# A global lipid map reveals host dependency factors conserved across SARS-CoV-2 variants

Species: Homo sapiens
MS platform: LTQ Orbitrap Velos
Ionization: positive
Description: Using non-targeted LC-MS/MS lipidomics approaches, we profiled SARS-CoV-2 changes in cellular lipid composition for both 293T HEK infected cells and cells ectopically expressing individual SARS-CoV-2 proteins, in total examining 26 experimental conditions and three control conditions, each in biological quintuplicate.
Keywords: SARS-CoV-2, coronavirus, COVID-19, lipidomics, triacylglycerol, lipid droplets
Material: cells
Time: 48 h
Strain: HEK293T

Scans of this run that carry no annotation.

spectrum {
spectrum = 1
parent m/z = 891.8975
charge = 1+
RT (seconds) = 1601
mass	rel. int. (%)
268.3006	6
338.3063	13
341.3532	100
605.5994	73
891.8977	5
}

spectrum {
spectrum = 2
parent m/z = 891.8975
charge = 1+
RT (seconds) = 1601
mass	rel. int. (%)
341.6728	100
605.7062	77
606.3120	39
}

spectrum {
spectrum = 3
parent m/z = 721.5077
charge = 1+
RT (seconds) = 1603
mass	rel. int. (%)
184.0730	42
306.3343	13
311.2518	6
321.3563	8
324.3362	22
328.2806	10
338.3820	27
339.3448	8
342.4162	28
343.4055	7
356.2935	34
357.2053	6
366.3975	10
370.4069	7
397.4325	5
424.5060	7
439.3649	8
577.4241	5
595.4573	10
623.6342	8
636.0372	8
660.7194	5
661.7617	59
663.6542	23
672.6425	6
685.9236	8
702.8250	100
703.7573	46
}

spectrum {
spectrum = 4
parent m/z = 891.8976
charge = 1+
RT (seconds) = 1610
mass	rel. int. (%)
268.2746	8
605.5486	87
606.1542	100
}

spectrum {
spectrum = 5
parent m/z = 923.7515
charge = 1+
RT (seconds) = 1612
mass	rel. int. (%)
341.3102	22
358.2005	13
399.3677	19
498.2747	12
505.4290	10
595.5112	20
613.4843	17
621.6154	11
636.7253	13
639.6483	22
641.5482	23
643.5565	12
645.5579	26
667.6407	12
671.6785	22
695.5425	25
740.7026	22
795.4954	11
817.9722	14
841.5213	10
862.1323	10
863.7403	26
864.6733	100
865.8336	44
887.8345	10
894.7527	15
905.8148	56
906.8967	32
}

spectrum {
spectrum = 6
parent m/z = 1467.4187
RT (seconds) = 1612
mass	rel. int. (%)
576.5337	38
599.3475	19
603.6477	9
606.6531	20
847.3555	20
863.8204	20
864.6144	57
873.6583	61
875.6287	69
876.7094	18
878.8049	100
903.5570	14
944.3452	12
1185.6986	24
1346.6647	5
1385.1581	9
1407.5829	45
1410.1285	20
1417.3501	6
1429.3608	8
1450.3011	16
1464.8638	28
}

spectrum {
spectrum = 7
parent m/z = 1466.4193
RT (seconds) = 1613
mass	rel. int. (%)
576.5237	12
595.3061	31
603.5067	33
685.7070	38
848.4341	16
859.6346	9
863.3263	100
871.7134	11
875.4498	60
877.3845	60
891.7588	10
960.0470	28
1186.9802	10
1211.7781	20
1212.8695	23
1218.5532	27
1334.1581	40
1377.7449	35
1406.5381	10
1413.2008	15
1417.4640	14
1420.0253	19
1423.2074	10
1424.2163	24
1448.3953	73
1449.3022	27
1450.4335	49
1451.7107	27
}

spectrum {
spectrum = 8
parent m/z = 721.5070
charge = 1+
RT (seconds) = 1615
mass	rel. int. (%)
184.0986	94
185.0780	14
338.3860	31
356.4331	15
363.1783	17
365.3516	46
397.4054	29
437.4276	28
439.4586	18
441.3885	16
508.5267	13
539.2488	14
554.6704	13
571.6447	13
576.6482	22
577.7732	17
605.6890	15
612.7609	16
639.2526	39
661.2341	23
662.3302	16
663.1998	19
677.5617	13
685.3952	32
693.5994	15
702.6829	100
703.6555	99
708.3374	14
}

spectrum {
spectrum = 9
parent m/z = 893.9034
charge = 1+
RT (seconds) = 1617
mass	rel. int. (%)
268.3001	7
269.3034	6
338.3058	13
339.3093	12
341.3530	100
342.3561	98
343.3591	20
605.5985	24
606.6019	79
607.6051	59
893.9020	9
}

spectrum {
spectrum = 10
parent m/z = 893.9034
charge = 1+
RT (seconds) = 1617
mass	rel. int. (%)
342.3681	27
605.7005	25
606.8857	100
607.6838	16
}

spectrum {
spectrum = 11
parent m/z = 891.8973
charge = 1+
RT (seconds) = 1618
mass	rel. int. (%)
268.3002	7
338.3060	15
341.3529	100
605.5988	73
}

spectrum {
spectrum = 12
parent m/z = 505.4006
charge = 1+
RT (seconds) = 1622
mass	rel. int. (%)
112.0223	7
137.1126	11
252.9699	83
264.2133	7
281.1385	15
283.2711	24
297.2525	10
322.1592	16
329.2226	10
333.4075	19
335.3555	14
341.0479	11
343.0990	7
356.4231	8
417.1450	11
420.9196	8
423.1539	30
437.1169	10
444.5365	11
445.3518	25
447.2115	30
448.1759	8
463.2791	12
486.4837	26
487.5857	100
488.5177	46
496.2424	13
497.1791	15
}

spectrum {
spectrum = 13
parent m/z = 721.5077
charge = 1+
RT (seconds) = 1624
mass	rel. int. (%)
184.1415	93
338.4079	17
351.7898	15
356.7181	17
363.3788	22
366.3615	18
382.4063	27
397.3384	65
437.4485	30
439.5061	15
454.6761	15
576.7725	23
580.8367	45
595.3825	44
597.6677	21
603.6801	26
605.3304	19
639.3201	22
648.8590	14
653.4033	48
660.9706	45
661.6018	23
663.5425	41
676.7991	19
677.4022	15
703.1324	66
703.8121	100
712.8049	15
}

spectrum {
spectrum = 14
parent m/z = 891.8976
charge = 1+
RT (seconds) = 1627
mass	rel. int. (%)
268.3005	7
338.3063	15
341.3532	100
605.5992	72
891.8984	4
}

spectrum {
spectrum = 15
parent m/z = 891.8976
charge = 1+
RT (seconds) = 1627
mass	rel. int. (%)
268.3185	5
605.6891	100
606.3028	46
}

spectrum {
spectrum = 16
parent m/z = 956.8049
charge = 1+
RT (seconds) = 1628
mass	rel. int. (%)
478.3723	58
496.4395	13
506.5145	10
589.6756	15
619.6293	9
646.6483	9
657.6047	64
658.6244	48
672.7098	13
673.4354	13
683.7895	8
690.7075	13
698.6930	9
700.1324	24
700.9150	27
713.7563	9
718.6680	92
728.7438	8
838.7943	9
841.9106	9
842.8154	9
866.6509	9
896.8722	25
910.7669	37
920.6454	12
937.9852	45
938.9192	100
940.1055	14
}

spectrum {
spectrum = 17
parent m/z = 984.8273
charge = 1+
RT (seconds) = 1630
mass	rel. int. (%)
184.0735	100
185.0772	19
186.0776	5
}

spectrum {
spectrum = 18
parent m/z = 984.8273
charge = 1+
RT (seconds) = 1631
mass	rel. int. (%)
506.4234	37
639.5670	25
720.5679	34
731.6905	35
732.5504	40
748.6776	28
926.7346	33
938.6904	100
953.8764	48
965.9387	35
966.8267	47
967.9225	43
}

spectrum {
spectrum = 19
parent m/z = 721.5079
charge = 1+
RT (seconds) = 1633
mass	rel. int. (%)
184.0860	35
248.2871	11
338.3931	26
339.4011	10
371.2284	21
397.2247	11
437.2994	12
464.4736	12
465.3942	29
466.0671	11
489.4570	10
605.5079	10
631.8452	19
634.7372	18
638.3317	10
639.1906	33
645.9445	10
647.5897	24
661.3613	19
663.5757	36
664.5916	14
675.2773	23
677.5817	16
685.9017	13
689.4576	15
702.7629	73
703.7285	100
704.7516	11
}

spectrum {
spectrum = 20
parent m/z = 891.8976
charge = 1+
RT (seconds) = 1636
mass	rel. int. (%)
268.3004	6
338.3062	14
341.3531	100
605.5992	74
891.8977	5
}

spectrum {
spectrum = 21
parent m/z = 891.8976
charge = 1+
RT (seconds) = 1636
mass	rel. int. (%)
268.3262	5
605.7507	100
606.3594	35
}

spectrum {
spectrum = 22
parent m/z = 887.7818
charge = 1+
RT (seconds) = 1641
mass	rel. int. (%)
95.1204	19
121.9008	18
184.0738	100
191.1014	19
209.2359	19
226.1504	20
228.0913	24
258.8467	21
287.9673	22
337.3213	47
341.3446	28
363.2953	19
391.2950	25
463.0661	21
463.2312	20
503.2403	19
593.6624	21
601.5709	76
647.8569	21
658.9978	22
747.7487	20
763.5822	21
786.1574	29
787.5858	23
802.6861	21
827.6970	57
870.8395	19
}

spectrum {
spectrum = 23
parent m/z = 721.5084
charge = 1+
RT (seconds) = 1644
mass	rel. int. (%)
184.0866	45
185.0151	10
255.2278	13
266.8699	11
312.3690	15
364.3895	20
365.4523	11
382.3599	26
397.3198	23
412.2775	12
449.1406	11
453.1026	14
454.4012	44
578.1588	20
580.5895	18
597.5895	29
615.5798	11
623.5760	15
627.4243	17
639.0449	22
647.6865	14
660.8068	33
661.5069	15
663.4515	26
664.5892	11
685.1011	15
702.6401	48
703.6433	100
}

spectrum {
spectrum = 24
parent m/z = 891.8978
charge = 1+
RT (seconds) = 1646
mass	rel. int. (%)
268.3006	7
338.3064	13
341.3534	100
605.5997	74
891.8981	5
}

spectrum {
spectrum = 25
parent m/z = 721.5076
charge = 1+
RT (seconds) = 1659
mass	rel. int. (%)
184.0121	100
323.3488	22
365.3476	55
366.3491	27
382.4590	88
385.1582	19
397.3784	58
399.2687	19
469.1475	19
480.0154	18
493.5533	19
535.4206	26
548.9668	17
561.6039	17
576.2404	37
595.5012	28
597.5922	18
634.7454	21
636.1438	18
639.5176	28
645.7189	16
647.6201	26
660.8809	40
661.6260	89
663.5563	74
676.5593	22
702.7911	72
703.6356	66
}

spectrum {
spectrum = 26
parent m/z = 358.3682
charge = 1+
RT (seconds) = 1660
mass	rel. int. (%)
106.0631	6
197.1838	4
284.2177	5
339.3797	29
340.4084	100
}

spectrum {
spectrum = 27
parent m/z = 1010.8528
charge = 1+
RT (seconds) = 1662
mass	rel. int. (%)
504.4346	47
522.4042	12
625.6426	5
681.5983	4
700.7808	5
728.7471	20
746.6356	100
747.6624	5
825.9712	5
826.9246	8
827.8540	18
938.4569	5
949.9950	6
950.9292	34
951.9497	8
952.9363	6
977.8253	4
992.0195	9
993.0548	23
994.2673	6
}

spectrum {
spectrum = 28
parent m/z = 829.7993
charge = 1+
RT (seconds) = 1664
mass	rel. int. (%)
95.0857	8
109.1014	4
225.2218	12
272.2971	8
523.4731	40
570.5485	100
}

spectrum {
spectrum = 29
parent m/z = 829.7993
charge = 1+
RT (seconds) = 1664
mass	rel. int. (%)
523.8331	100
569.9650	20
570.7691	90
571.3779	37
812.8023	6
}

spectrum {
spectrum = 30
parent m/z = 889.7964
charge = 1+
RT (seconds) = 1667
mass	rel. int. (%)
266.2833	6
342.4068	5
407.4258	39
409.4739	10
515.5820	5
535.6053	13
541.3724	4
548.7233	5
551.6990	12
585.6672	5
600.4091	4
602.5688	12
603.7323	100
632.5609	5
634.6809	5
663.8790	8
829.7982	9
853.3237	12
855.1672	5
871.9417	17
872.8456	6
}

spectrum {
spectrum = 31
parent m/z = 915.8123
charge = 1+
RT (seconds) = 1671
mass	rel. int. (%)
131.0397	12
184.0740	12
239.9910	16
341.3541	100
342.3581	13
347.7122	15
473.9145	15
595.5494	13
603.4437	14
612.1887	13
629.6041	60
733.7775	13
}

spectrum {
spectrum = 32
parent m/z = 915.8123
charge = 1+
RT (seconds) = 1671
mass	rel. int. (%)
341.3909	65
342.4048	22
436.7426	4
523.6164	5
577.5699	6
590.9946	5
593.5398	4
599.9186	4
627.7775	6
628.8519	12
629.6463	100
631.6729	5
633.7003	14
659.6353	13
842.9219	9
855.7417	9
869.7644	5
880.2793	5
897.0167	24
897.9580	8
898.8762	9
}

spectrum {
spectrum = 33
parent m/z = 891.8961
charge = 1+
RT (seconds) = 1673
mass	rel. int. (%)
268.3007	6
338.3062	13
341.3534	100
605.5996	75
891.8994	5
}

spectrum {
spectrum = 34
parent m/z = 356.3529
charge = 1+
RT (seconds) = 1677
mass	rel. int. (%)
88.0235	14
172.9927	36
208.1316	34
320.3408	63
337.6748	100
}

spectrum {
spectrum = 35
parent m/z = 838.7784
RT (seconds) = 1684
mass	rel. int. (%)
524.5859	6
536.5789	8
537.5718	24
538.5670	45
539.5576	35
549.5118	9
550.5758	22
551.6089	37
552.5801	41
553.5746	32
563.5592	39
564.5835	100
565.5676	98
566.5498	14
567.5811	11
577.5839	14
578.5883	36
579.5948	41
591.5524	6
592.6208	15
593.5825	14
820.7177	12
821.7878	18
}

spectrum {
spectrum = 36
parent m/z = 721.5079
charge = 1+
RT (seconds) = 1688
mass	rel. int. (%)
184.1543	84
351.3634	64
352.2906	50
382.4387	20
397.3557	46
400.4162	25
411.4894	19
437.2784	20
483.5575	18
524.2468	19
525.9377	16
539.6757	44
555.2408	15
581.5299	23
595.3826	22
601.6121	18
623.6396	37
635.9536	15
638.9930	24
653.3867	17
661.6426	47
663.4746	55
665.7321	28
700.0474	20
702.7524	63
703.6411	100
704.4991	34
712.4244	53
}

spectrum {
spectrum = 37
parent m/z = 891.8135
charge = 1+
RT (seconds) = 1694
mass	rel. int. (%)
268.3005	6
338.3060	13
341.3532	100
605.5991	74
}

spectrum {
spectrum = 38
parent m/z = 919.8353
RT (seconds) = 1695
mass	rel. int. (%)
370.2180	11
569.6453	6
585.5886	8
587.5328	6
600.0117	13
605.6930	5
609.4934	6
613.6583	13
615.6543	9
627.5386	5
631.7422	6
633.7244	100
635.7547	6
637.6227	28
641.6795	8
649.6032	9
663.3450	12
663.9539	10
677.6110	4
691.4034	6
884.0173	4
}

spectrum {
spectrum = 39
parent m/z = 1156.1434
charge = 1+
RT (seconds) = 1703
mass	rel. int. (%)
268.3006	10
338.3062	25
339.3094	11
605.5997	88
606.6028	100
607.6057	9
}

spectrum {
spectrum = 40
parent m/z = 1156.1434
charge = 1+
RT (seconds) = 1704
mass	rel. int. (%)
268.3298	6
338.3495	17
605.4514	59
606.1248	100
1138.1165	13
}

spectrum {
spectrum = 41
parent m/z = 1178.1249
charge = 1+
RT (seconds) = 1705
mass	rel. int. (%)
130.9034	5
131.0149	5
131.1263	1
840.8279	1
1160.1158	1
1178.1248	100
}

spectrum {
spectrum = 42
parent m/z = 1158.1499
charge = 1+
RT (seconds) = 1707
mass	rel. int. (%)
268.3004	9
269.3037	4
338.3060	22
339.3092	13
605.5993	65
606.6024	100
607.6053	31
1158.1493	4
}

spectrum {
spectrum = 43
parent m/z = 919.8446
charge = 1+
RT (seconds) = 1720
mass	rel. int. (%)
351.9598	6
358.3741	8
439.5320	7
551.5757	5
581.5584	10
591.5377	5
592.5882	12
609.5925	7
620.7128	9
633.6709	100
636.5340	10
637.8580	10
639.4219	12
667.5405	11
676.8581	5
733.5689	5
787.9072	7
832.8567	4
902.1250	7
}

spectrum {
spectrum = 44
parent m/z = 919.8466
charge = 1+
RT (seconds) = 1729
mass	rel. int. (%)
564.5369	6
577.6151	12
578.7347	13
591.6118	23
592.6052	32
603.6601	13
604.6863	28
605.7107	18
606.6291	27
617.6857	16
618.6723	27
619.6425	50
620.6512	100
631.6649	11
632.6501	19
633.8141	11
634.7000	8
645.6077	8
646.7333	25
674.7759	6
787.7955	7
901.5801	5
902.8768	50
}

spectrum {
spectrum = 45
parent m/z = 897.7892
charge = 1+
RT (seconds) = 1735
mass	rel. int. (%)
585.5176	6
587.5378	8
591.5641	9
593.6068	6
599.5677	13
601.5582	20
605.6031	5
613.5632	76
615.5664	34
619.6022	5
627.5577	39
629.5763	6
641.5828	33
897.7979	100
}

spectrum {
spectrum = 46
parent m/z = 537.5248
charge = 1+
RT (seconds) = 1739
mass	rel. int. (%)
99.1308	12
113.1523	15
127.1557	15
137.1429	10
151.0753	5
169.1073	25
225.1965	43
239.2329	22
257.2734	12
263.3128	28
280.0907	9
281.2990	100
282.3101	6
297.3066	36
504.2159	4
519.8083	5
520.4553	4
}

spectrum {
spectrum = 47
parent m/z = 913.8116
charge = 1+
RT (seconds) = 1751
mass	rel. int. (%)
599.6017	9
600.5660	22
601.5872	19
602.5854	11
603.5778	5
606.6475	13
607.6657	13
608.6654	5
609.7025	4
627.6443	34
628.6526	100
629.6199	90
630.6044	40
631.6425	30
635.5997	5
655.6174	8
656.6526	24
657.6324	21
}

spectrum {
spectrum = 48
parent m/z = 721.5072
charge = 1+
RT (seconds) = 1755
mass	rel. int. (%)
184.1156	88
185.1103	20
366.4241	23
382.2828	26
387.3028	33
397.4327	56
436.4725	31
451.4075	27
454.5132	24
464.3569	20
483.5344	25
506.1946	22
540.5599	22
562.7885	38
577.5580	28
578.9515	25
595.5407	45
604.1794	26
605.3960	25
623.3755	22
631.9173	26
636.5201	35
661.4041	49
663.2208	100
663.8566	21
702.9843	78
703.6871	40
704.6815	19
}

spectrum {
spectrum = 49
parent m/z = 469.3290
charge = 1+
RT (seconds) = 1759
mass	rel. int. (%)
171.0557	8
329.1258	100
384.2451	6
387.2089	15
409.2727	6
411.2567	8
451.4093	13
452.2567	5
460.9600	4
}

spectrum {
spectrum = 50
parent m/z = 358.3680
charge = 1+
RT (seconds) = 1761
mass	rel. int. (%)
106.0198	14
108.0327	5
281.7101	12
300.2866	9
322.3346	7
340.3641	100
358.3654	77
}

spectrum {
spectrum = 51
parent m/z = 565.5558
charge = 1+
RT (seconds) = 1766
mass	rel. int. (%)
113.1384	16
123.1507	5
127.0297	27
137.1236	7
140.9704	22
155.1463	30
165.0734	9
169.1253	32
183.2129	28
211.2397	10
225.2753	10
239.1844	25
253.3070	35
257.2898	10
263.3092	9
281.2929	61
291.3389	39
297.3087	45
299.3720	14
308.3795	15
309.3385	100
310.2622	8
325.4039	10
327.4069	13
507.2596	7
547.5240	17
548.5624	5
}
